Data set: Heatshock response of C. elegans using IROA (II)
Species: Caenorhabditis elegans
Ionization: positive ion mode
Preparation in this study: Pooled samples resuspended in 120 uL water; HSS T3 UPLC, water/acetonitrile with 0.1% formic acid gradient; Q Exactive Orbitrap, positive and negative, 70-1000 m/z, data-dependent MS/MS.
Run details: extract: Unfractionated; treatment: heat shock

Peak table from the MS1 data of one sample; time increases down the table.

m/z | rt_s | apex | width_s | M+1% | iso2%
118.1227 | 41 | 4.0e6 | 11 | - | -
76.0942 | 42 | 1.4e7 | 1 | - | -
105.0033 | 42 | 3.0e6 | 2 | - | -
160.1808 | 42 | 2.6e6 | 5 | - | -
72.0808 | 43 | 1.5e7 | 2 | - | -
92.1174 | 43 | 5.0e6 | 2 | - | -
255.1735 | 43 | 1.8e6 | 4 | - | -
147.1625 | 44 | 5.4e6 | 2 | - | -
105.0034 | 44 | 3.2e6 | 2 | - | -
130.1421 | 44 | 1.1e7 | 2 | - | -
128.0193 | 44 | 3.5e6 | 6 | - | -
253.1134 | 44 | 1.8e6 | 3 | - | -
160.1808 | 44 | 4.1e6 | 3 | - | -
246.0901 | 44 | 2.5e6 | 3 | 28 | -
119.1357 | 45 | 9.4e6 | 2 | - | -
92.1175 | 45 | 5.9e6 | 3 | - | -
90.1108 | 45 | 4.9e6 | 6 | - | -
118.1323 | 45 | 4.0e6 | 2 | - | -
74.0875 | 45 | 2.6e6 | 6 | - | -
130.1421 | 45 | 1.3e7 | 3 | - | -
112.1121 | 45 | 1.2e7 | 3 | - | -
135.1588 | 45 | 9.5e6 | 4 | - | -
203.1868 | 45 | 8.5e6 | 2 | - | -
75.0909 | 45 | 7.5e6 | 6 | - | -
154.1855 | 45 | 6.4e6 | 4 | - | -
212.2168 | 45 | 6.0e6 | 2 | - | -
73.0842 | 45 | 5.8e6 | 5 | - | -
138.1140 | 45 | 4.9e6 | 1 | - | -
113.1155 | 45 | 4.3e6 | 3 | - | -
134.1555 | 45 | 4.2e6 | 4 | - | -
105.0034 | 45 | 3.9e6 | 3 | 14 | -
204.1898 | 45 | 3.5e6 | 3 | - | -
309.2214 | 45 | 2.5e6 | 3 | 30 | 29
91.1142 | 45 | 2.4e6 | 5 | - | -
133.1521 | 45 | 2.3e6 | 4 | - | -
210.2101 | 45 | 2.0e6 | 2 | - | -
121.0875 | 45 | 5.1e6 | 1 | - | -
211.2134 | 45 | 3.8e6 | 3 | - | -
314.2381 | 45 | 3.6e6 | 3 | - | -
308.2179 | 45 | 3.4e6 | 3 | - | -
